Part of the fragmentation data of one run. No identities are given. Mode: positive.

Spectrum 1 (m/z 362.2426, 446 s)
362.2426 : 100; 277.1060 : 18; 340.2289 : 14; 251.0866 : 14; 207.0601 : 14; 233.0762 : 13; 161.0667 : 8; 321.1310 : 7; 340.7289 : 7; 181.0469 : 5; 227.1099 : 5; 163.0340 : 5; 252.0946 : 5; 274.1909 : 5

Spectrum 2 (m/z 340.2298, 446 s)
340.2294 : 100; 251.0884 : 24; 318.2160 : 18; 207.0605 : 17; 105.0361 : 17; 233.0793 : 17; 277.1042 : 16; 163.0806 : 13; 321.1300 : 12; 163.0325 : 11; 249.1254 : 10; 161.0665 : 10; 205.0970 : 6; 227.1109 : 6

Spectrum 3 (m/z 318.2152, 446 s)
318.2150 : 100; 251.0885 : 31; 277.1028 : 17; 150.0684 : 16; 207.0620 : 16; 149.0636 : 15; 233.0758 : 14; 183.0851 : 14; 205.0975 : 13; 296.2010 : 12; 163.0343 : 11; 161.0711 : 11; 189.0492 : 10; 105.0352 : 8

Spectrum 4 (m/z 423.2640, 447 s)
180.9954 : 100; 152.9995 : 40; 162.9840 : 31; 199.0069 : 16; 134.9878 : 10; 237.0602 : 5; 181.9986 : 5

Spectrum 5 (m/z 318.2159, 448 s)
318.2154 : 100; 251.0884 : 42; 277.1028 : 29; 149.0650 : 28; 207.0615 : 27; 150.0681 : 23; 233.0757 : 21; 161.0683 : 17; 227.1077 : 15; 296.2036 : 15; 183.0830 : 12; 163.0328 : 11; 105.0368 : 10; 205.0992 : 9

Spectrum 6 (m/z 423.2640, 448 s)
180.9954 : 100; 152.9994 : 47; 162.9843 : 33; 199.0062 : 17; 134.9882 : 10; 181.9988 : 4; 237.0599 : 4

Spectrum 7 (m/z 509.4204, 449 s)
133.0901 : 100; 89.0620 : 79; 296.2016 : 45; 177.1187 : 37; 85.1038 : 16; 507.3218 : 13; 296.7020 : 13; 99.1196 : 10; 239.1586 : 9; 183.2181 : 8; 441.1742 : 8; 327.2107 : 8; 134.0931 : 7; 71.0862 : 7

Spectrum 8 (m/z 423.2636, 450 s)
180.9951 : 100; 152.9990 : 53; 162.9839 : 34; 199.0065 : 17; 134.9876 : 12; 181.9990 : 5

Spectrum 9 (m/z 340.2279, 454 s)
340.2282 : 100; 298.2834 : 33; 105.0358 : 30; 233.0768 : 22; 251.0865 : 22; 163.0789 : 20; 277.1049 : 19; 207.0616 : 14; 161.0713 : 13; 249.1267 : 12; 181.0397 : 12; 280.2732 : 11; 321.1336 : 9; 227.1155 : 9

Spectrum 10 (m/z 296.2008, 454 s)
296.2017 : 100; 207.0611 : 45; 233.0766 : 39; 251.0863 : 39; 277.1028 : 33; 161.0710 : 24; 205.0961 : 21; 163.0330 : 19; 181.0433 : 18; 189.0509 : 16; 183.0819 : 15; 225.0740 : 14; 145.0213 : 12; 274.1903 : 8

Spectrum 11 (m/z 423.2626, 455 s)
180.9945 : 100; 152.9988 : 60; 162.9836 : 38; 199.0056 : 16; 134.9883 : 11; 89.0615 : 5; 237.0588 : 5; 181.9983 : 4; 133.0896 : 4

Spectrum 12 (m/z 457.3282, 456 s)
457.3297 : 100; 229.1647 : 8; 207.1805 : 7; 455.3611 : 7; 437.3574 : 5; 399.3148 : 5; 233.1607 : 5; 189.1690 : 4; 247.1772 : 3; 215.1520 : 3; 135.1217 : 2; 208.1821 : 2; 243.1824 : 2; 147.1209 : 2

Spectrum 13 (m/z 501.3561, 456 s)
443.3484 : 100; 499.3758 : 78; 433.2034 : 30; 459.3124 : 29; 451.2181 : 28; 444.3544 : 23; 485.3477 : 22; 309.1757 : 19; 415.1881 : 18; 275.1182 : 17; 231.0936 : 15

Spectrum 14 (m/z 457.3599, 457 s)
457.3618 : 100; 207.1815 : 3; 229.1650 : 3; 455.3498 : 3; 399.3201 : 3; 437.3530 : 2; 247.1816 : 1; 233.1622 : 1; 189.1685 : 1; 215.1520 : 1; 275.1193 : 1; 438.3540 : 1; 231.1815 : 1; 400.3277 : 1

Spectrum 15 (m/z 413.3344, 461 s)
413.3358 : 100; 411.3213 : 2; 157.1031 : 1; 95.0861 : 1

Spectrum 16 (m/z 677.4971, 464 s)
677.4987 : 100; 365.1457 : 38; 337.1115 : 15; 366.1494 : 8; 338.1184 : 3; 675.4853 : 2

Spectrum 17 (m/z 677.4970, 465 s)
677.4965 : 100; 365.1460 : 34; 337.1140 : 18; 366.1480 : 5; 338.1165 : 4; 675.4766 : 2

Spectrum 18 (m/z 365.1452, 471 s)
365.1449 : 100; 197.0125 : 5

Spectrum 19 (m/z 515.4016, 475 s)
515.4025 : 100; 513.3790 : 6; 513.3406 : 5; 457.3592 : 3

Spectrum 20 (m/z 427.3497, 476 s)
427.3505 : 100; 105.0367 : 10; 109.1052 : 7; 151.0808 : 6; 311.2997 : 5; 197.0860 : 5; 425.3568 : 5

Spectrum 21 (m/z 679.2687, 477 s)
365.1455 : 100; 677.4973 : 51; 337.1136 : 43; 366.1481 : 24; 338.1169 : 9

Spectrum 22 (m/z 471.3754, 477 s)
471.3758 : 100; 437.3529 : 11; 453.3473 : 10; 454.3499 : 9; 469.3601 : 7; 189.1198 : 5; 438.3613 : 5; 135.0960 : 4; 121.1063 : 4

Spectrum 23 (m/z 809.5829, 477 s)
809.5805 : 100; 337.1145 : 10; 806.5479 : 4; 807.5612 : 4; 495.2703 : 3; 805.5990 : 3; 184.0792 : 3

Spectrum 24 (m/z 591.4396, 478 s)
411.3724 : 100; 589.4423 : 40; 412.3758 : 36; 413.3804 : 5

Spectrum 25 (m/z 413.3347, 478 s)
413.3348 : 100; 411.3689 : 11; 157.1056 : 3; 147.1231 : 3

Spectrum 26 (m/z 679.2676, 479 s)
677.4968 : 100; 365.1443 : 60; 337.1121 : 27; 366.1497 : 13; 338.1170 : 7

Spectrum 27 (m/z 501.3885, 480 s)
501.3881 : 100; 499.3730 : 2; 415.1856 : 1; 154.0895 : 1; 433.2039 : 1; 261.1185 : 1

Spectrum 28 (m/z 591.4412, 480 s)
411.3722 : 100; 589.4427 : 47; 412.3767 : 29; 413.3813 : 6

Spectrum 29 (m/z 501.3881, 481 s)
501.3876 : 100; 499.3818 : 2; 105.0359 : 2; 433.1989 : 2

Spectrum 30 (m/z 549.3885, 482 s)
549.3894 : 100; 546.4216 : 24; 337.1134 : 12; 547.3675 : 11; 545.4093 : 3; 233.0825 : 2

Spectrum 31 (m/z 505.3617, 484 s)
505.3603 : 100; 502.3913 : 39; 503.3974 : 10

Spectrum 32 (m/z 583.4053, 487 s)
583.4065 : 100; 581.3995 : 4; 337.1132 : 4; 580.3714 : 3; 558.0298 : 3; 133.0894 : 2

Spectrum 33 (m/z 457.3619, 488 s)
457.3607 : 100; 455.3600 : 11; 421.3543 : 5; 437.3521 : 3; 439.3642 : 2; 422.3583 : 2; 133.1021 : 1; 187.1507 : 1; 403.3420 : 1; 231.1790 : 1

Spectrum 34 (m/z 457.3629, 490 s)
457.3599 : 100; 455.3622 : 19; 421.3541 : 11; 437.3491 : 5; 422.3604 : 3; 173.1391 : 3; 439.3756 : 3; 149.0620 : 3; 455.2878 : 2; 149.1337 : 2

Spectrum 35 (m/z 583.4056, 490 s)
583.4045 : 100; 133.0914 : 5; 558.0327 : 3; 581.4189 : 3; 295.2302 : 3

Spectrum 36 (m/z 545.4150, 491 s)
545.4149 : 100; 337.1134 : 8; 233.0857 : 3; 338.1140 : 3; 107.0882 : 2; 543.3737 : 2

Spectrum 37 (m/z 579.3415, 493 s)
263.0009 : 100; 180.9943 : 46; 235.0057 : 38; 244.9904 : 22; 319.0641 : 12; 264.0041 : 11; 162.9839 : 10; 219.0099 : 9; 449.2041 : 9; 199.0040 : 8; 216.9954 : 8; 237.0590 : 8; 152.9985 : 6; 375.1259 : 6

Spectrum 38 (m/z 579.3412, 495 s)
263.0013 : 100; 180.9940 : 49; 235.0046 : 38; 244.9904 : 23; 319.0647 : 15; 219.0104 : 10; 264.0036 : 9; 237.0568 : 8; 449.2035 : 8; 216.9948 : 7; 393.1385 : 7; 375.1279 : 7; 199.0051 : 7; 162.9829 : 6

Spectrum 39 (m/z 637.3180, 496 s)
581.2556 : 100; 637.3194 : 39; 582.2595 : 31; 393.0949 : 30; 525.1926 : 28; 337.0309 : 23; 147.1204 : 8; 526.1963 : 6; 394.0997 : 5; 583.2609 : 4; 469.1280 : 4

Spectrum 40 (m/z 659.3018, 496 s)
659.3007 : 100; 657.4677 : 15; 639.3290 : 2; 656.4609 : 2; 337.1233 : 1; 581.2510 : 1

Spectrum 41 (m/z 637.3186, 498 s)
581.2548 : 100; 393.0942 : 41; 637.3185 : 35; 582.2589 : 35; 525.1902 : 33; 337.0309 : 30; 526.1943 : 10; 147.1201 : 8; 394.0981 : 8; 583.2615 : 6; 469.1256 : 5

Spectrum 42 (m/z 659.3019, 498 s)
659.3021 : 100; 657.4702 : 19; 136.0652 : 2; 656.4274 : 2

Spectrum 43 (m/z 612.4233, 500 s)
612.4227 : 100; 283.2697 : 7; 609.4366 : 6; 609.9138 : 5; 609.3692 : 5; 393.3651 : 3; 317.1929 : 3; 315.1053 : 3; 337.1186 : 3; 610.3536 : 3

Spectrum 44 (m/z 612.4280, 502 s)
612.4238 : 100; 609.4227 : 5; 283.2699 : 4; 610.3611 : 3; 337.1185 : 3; 107.0895 : 2; 317.1741 : 2; 609.3772 : 2; 167.0764 : 2; 269.1426 : 2

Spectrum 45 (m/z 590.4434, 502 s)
587.4249 : 100; 588.4290 : 44; 117.0921 : 7; 379.2223 : 6; 108.0891 : 5; 411.3762 : 5

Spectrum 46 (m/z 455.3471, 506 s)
455.3440 : 100; 437.3533 : 16; 453.3291 : 10; 149.0610 : 9; 189.1668 : 6; 407.3436 : 5

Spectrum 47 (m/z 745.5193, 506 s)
745.5208 : 100; 743.5164 : 4; 742.4918 : 3

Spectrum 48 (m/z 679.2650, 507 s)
365.1431 : 100; 337.1115 : 47; 366.1470 : 25; 338.1135 : 12; 309.2840 : 5

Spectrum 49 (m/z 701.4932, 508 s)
701.4949 : 100; 699.4574 : 7; 117.0938 : 5; 365.1471 : 3; 157.1246 : 2

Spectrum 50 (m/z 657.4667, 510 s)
657.4678 : 100; 337.1114 : 4; 655.4653 : 4; 655.4090 : 3; 133.0897 : 3; 338.1178 : 3

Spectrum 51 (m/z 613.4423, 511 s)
613.4377 : 100; 611.4156 : 33; 611.9222 : 29; 317.1765 : 6; 610.4254 : 4; 459.2726 : 3

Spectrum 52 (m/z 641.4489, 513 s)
641.4449 : 100; 325.2020 : 9; 639.4239 : 8; 337.1154 : 7; 305.1633 : 6; 117.0906 : 3; 338.1163 : 3

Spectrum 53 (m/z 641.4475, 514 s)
641.4441 : 100; 337.1089 : 4; 325.2021 : 4; 639.4377 : 3; 639.9310 : 2; 313.2104 : 2

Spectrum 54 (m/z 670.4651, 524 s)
670.4666 : 100; 667.5236 : 16; 667.4161 : 12; 668.5228 : 9

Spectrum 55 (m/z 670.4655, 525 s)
670.4655 : 100; 667.5202 : 7; 667.4154 : 7; 668.4332 : 4; 175.1402 : 3; 668.5217 : 3; 337.1100 : 2; 325.2021 : 2

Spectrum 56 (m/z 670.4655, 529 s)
670.4662 : 100; 667.4111 : 3; 667.5208 : 2; 447.3000 : 2; 667.4610 : 2; 407.2121 : 1; 668.4163 : 1; 337.1177 : 1; 391.1994 : 1

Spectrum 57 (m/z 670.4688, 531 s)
670.4661 : 100; 667.4136 : 4; 668.4131 : 3; 407.2116 : 2; 667.4722 : 2; 667.5151 : 2; 621.4286 : 2; 337.1129 : 1; 667.3613 : 1; 563.3879 : 1

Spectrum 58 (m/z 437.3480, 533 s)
437.3481 : 100; 109.1025 : 2; 419.3305 : 2; 173.1352 : 2; 215.1516 : 1; 235.1733 : 1; 287.2425 : 1; 175.1528 : 1; 423.3648 : 1

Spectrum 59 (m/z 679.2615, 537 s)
365.1419 : 100; 337.1093 : 44; 366.1435 : 20; 338.1130 : 9

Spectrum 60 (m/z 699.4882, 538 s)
699.4872 : 100; 337.1100 : 3; 117.0922 : 3; 697.4810 : 2; 349.1935 : 2; 108.0876 : 2; 505.3520 : 2; 621.4308 : 2

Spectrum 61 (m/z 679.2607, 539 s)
365.1410 : 100; 337.1096 : 51; 366.1445 : 24; 338.1148 : 10; 117.0907 : 6

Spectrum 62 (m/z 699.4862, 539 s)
699.4852 : 100; 117.0917 : 3; 337.1106 : 3; 697.4861 : 2; 697.4297 : 1; 389.2562 : 1; 459.3205 : 1; 99.0802 : 1; 115.0796 : 1; 384.3352 : 1; 157.1258 : 1; 175.1366 : 1; 233.1744 : 1; 505.3313 : 1

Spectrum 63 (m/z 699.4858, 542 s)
699.4850 : 100; 175.1363 : 4; 384.3313 : 3; 665.6044 : 3; 337.1082 : 2; 117.0900 : 1; 697.4785 : 1; 385.3408 : 1; 621.4249 : 1; 447.3001 : 1; 401.3630 : 1; 563.3964 : 1; 115.0770 : 1; 666.6209 : 1

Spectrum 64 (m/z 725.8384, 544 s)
725.8386 : 100; 723.6107 : 91; 337.1041 : 6; 438.7962 : 5; 496.3322 : 4; 505.3467 : 4; 447.2977 : 4; 99.0823 : 4; 679.4801 : 4

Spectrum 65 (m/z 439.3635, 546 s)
439.3636 : 100; 137.1362 : 6; 287.2413 : 5; 301.2174 : 4; 189.1679 : 4; 233.1609 : 4; 109.1012 : 4; 163.1493 : 3; 135.1134 : 3; 205.1617 : 3; 215.1795 : 3; 121.1034 : 3; 283.2081 : 3; 325.2546 : 3

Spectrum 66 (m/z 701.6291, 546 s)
699.4849 : 100; 699.9869 : 72; 698.4780 : 47; 384.3312 : 47; 698.9761 : 37; 401.3574 : 24; 385.3367 : 22; 665.6103 : 20; 402.3605 : 11; 666.6088 : 9; 117.0938 : 6; 355.3025 : 5; 365.1369 : 5

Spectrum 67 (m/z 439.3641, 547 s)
439.3626 : 100; 287.2377 : 7; 119.0872 : 6; 109.0989 : 6; 437.2430 : 6; 133.1010 : 5; 123.0835 : 5; 163.1144 : 4; 163.1500 : 4; 269.2299 : 4; 149.1005 : 4; 175.1474 : 4; 233.1908 : 4

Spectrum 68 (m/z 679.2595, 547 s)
365.1409 : 100; 337.1095 : 49; 645.6351 : 21; 366.1455 : 19; 381.3907 : 18; 338.1113 : 10; 646.6427 : 7; 382.3907 : 5; 677.4449 : 4; 367.1472 : 4

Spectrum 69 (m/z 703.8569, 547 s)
384.3327 : 100; 365.1407 : 52; 401.3584 : 47; 701.5221 : 41; 665.6075 : 25; 385.3357 : 25; 175.1366 : 15; 700.4883 : 14; 402.3619 : 13; 117.0911 : 13; 366.1464 : 11; 666.6100 : 11; 700.9890 : 9; 355.3062 : 8

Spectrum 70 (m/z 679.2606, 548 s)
365.1412 : 100; 337.1095 : 42; 366.1435 : 21; 381.3889 : 15; 645.6381 : 10; 338.1144 : 9

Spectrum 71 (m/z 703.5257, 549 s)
384.3315 : 100; 365.1404 : 50; 401.3580 : 47; 385.3356 : 32; 701.5262 : 28; 665.6040 : 25; 117.0909 : 24; 700.4907 : 17; 666.6096 : 16; 402.3586 : 12; 699.9889 : 10; 175.1372 : 9; 366.1432 : 9; 131.0887 : 8

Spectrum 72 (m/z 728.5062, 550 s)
728.5050 : 100; 725.8400 : 49; 725.5038 : 41; 726.1733 : 35; 726.5077 : 14; 726.8415 : 5; 117.0929 : 3; 505.3433 : 2

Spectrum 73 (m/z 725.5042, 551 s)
725.5052 : 100; 447.2989 : 12; 563.3899 : 11; 389.2590 : 10; 175.1352 : 9; 117.0912 : 9; 723.6050 : 9; 679.4741 : 7; 313.1947 : 7; 331.2081 : 7; 380.2560 : 7; 409.2691 : 7; 157.1055 : 6; 337.1134 : 6

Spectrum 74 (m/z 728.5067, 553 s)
728.5071 : 100; 725.8364 : 24; 725.5038 : 21; 726.1732 : 17; 726.5054 : 11; 726.8441 : 4; 563.3749 : 2; 621.4205 : 1; 389.2548 : 1; 175.1386 : 1; 505.3415 : 1; 233.1810 : 1

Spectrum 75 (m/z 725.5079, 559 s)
725.5046 : 100; 723.3986 : 13; 115.0767 : 5; 117.0909 : 5; 175.1375 : 5; 380.2508 : 5; 447.2980 : 4; 679.4583 : 4; 99.0820 : 4; 108.0865 : 3

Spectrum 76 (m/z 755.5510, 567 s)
447.2998 : 100; 505.3380 : 100; 186.1236 : 58; 185.1188 : 55; 621.4259 : 54; 175.1381 : 42; 337.1121 : 41; 389.2512 : 41; 115.0782 : 40; 448.2981 : 34

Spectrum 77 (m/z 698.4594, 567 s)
698.4579 : 100; 675.9615 : 8; 675.4637 : 7; 337.1084 : 7; 87.0457 : 4; 384.3298 : 4; 397.2186 : 3

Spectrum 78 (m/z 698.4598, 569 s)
698.4590 : 100; 384.3300 : 11; 665.6160 : 5; 675.9609 : 5

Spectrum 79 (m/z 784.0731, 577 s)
505.3367 : 100; 117.0917 : 100; 447.2999 : 96; 725.5067 : 83; 726.1719 : 81; 563.3854 : 70; 725.8393 : 66; 337.1088 : 61; 175.1328 : 58; 679.4711 : 54; 621.4177 : 48; 186.1271 : 47; 737.5166 : 38; 313.2024 : 33

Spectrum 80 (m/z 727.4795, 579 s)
727.4786 : 100; 725.8363 : 83; 725.5015 : 67; 175.1342 : 21; 117.0933 : 20; 157.1234 : 13; 115.0767 : 10; 108.0862 : 9; 389.2553 : 9; 137.1073 : 9; 99.0793 : 8; 157.1037 : 8; 166.1317 : 8; 704.4762 : 8

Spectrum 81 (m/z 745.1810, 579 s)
745.1842 : 100; 467.2995 : 6; 742.4847 : 4; 447.3007 : 4; 742.9963 : 4; 190.9088 : 4

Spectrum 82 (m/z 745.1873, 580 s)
745.1832 : 100; 737.5054 : 5; 467.3226 : 5; 232.1150 : 4; 742.5079 : 4

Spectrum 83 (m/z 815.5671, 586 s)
815.5692 : 100; 337.1055 : 3; 563.3842 : 2; 621.4254 : 2; 795.5522 : 2; 389.2482 : 2; 738.5131 : 2; 115.0772 : 1; 186.1261 : 1; 505.3373 : 1; 679.4642 : 1

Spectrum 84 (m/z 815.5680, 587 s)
815.5670 : 100; 337.1094 : 3; 737.5219 : 2; 175.1362 : 2; 505.3302 : 2; 621.4213 : 2; 117.0926 : 1; 387.2453 : 1; 273.1898 : 1; 389.2633 : 1; 157.1246 : 1; 564.3812 : 1; 680.4648 : 1; 563.3833 : 1

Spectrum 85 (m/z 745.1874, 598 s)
745.1829 : 100; 467.3054 : 5; 117.0893 : 4; 467.8141 : 3; 438.2985 : 3; 232.1156 : 2; 380.2506 : 2; 496.8372 : 2; 175.1317 : 2; 233.1754 : 2; 621.4248 : 2; 664.0416 : 2; 496.3382 : 2; 174.0672 : 2

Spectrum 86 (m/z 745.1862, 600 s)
745.1849 : 100; 262.2560 : 5; 117.0929 : 3; 232.1192 : 3; 525.3650 : 3; 496.3356 : 3; 679.4672 : 3; 505.3306 : 3; 157.1235 : 3; 737.5018 : 2; 467.8205 : 2; 438.2904 : 2; 467.3166 : 2; 174.0716 : 2

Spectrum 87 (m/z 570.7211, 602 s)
570.7222 : 100; 175.0711 : 7; 249.0649 : 6

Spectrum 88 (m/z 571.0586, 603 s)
571.0536 : 100; 337.1069 : 11; 232.1134 : 6; 249.0621 : 6

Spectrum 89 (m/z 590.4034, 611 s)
590.4041 : 100; 174.0745 : 7

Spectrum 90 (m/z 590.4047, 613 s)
590.4028 : 100; 174.0728 : 4; 587.5588 : 3; 447.2900 : 2; 232.1114 : 2

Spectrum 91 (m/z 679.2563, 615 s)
365.1385 : 100; 337.1072 : 46; 366.1436 : 20; 677.4134 : 11; 338.1053 : 8; 367.1446 : 4

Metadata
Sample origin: Homo sapiens
Instrument: maXis
Preparation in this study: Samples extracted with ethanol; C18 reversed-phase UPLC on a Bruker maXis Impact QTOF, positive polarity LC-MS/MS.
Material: skin swab
Clinical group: healthy late preterm infant
Method: C18 RP-UPLC maXis Impact positive mode
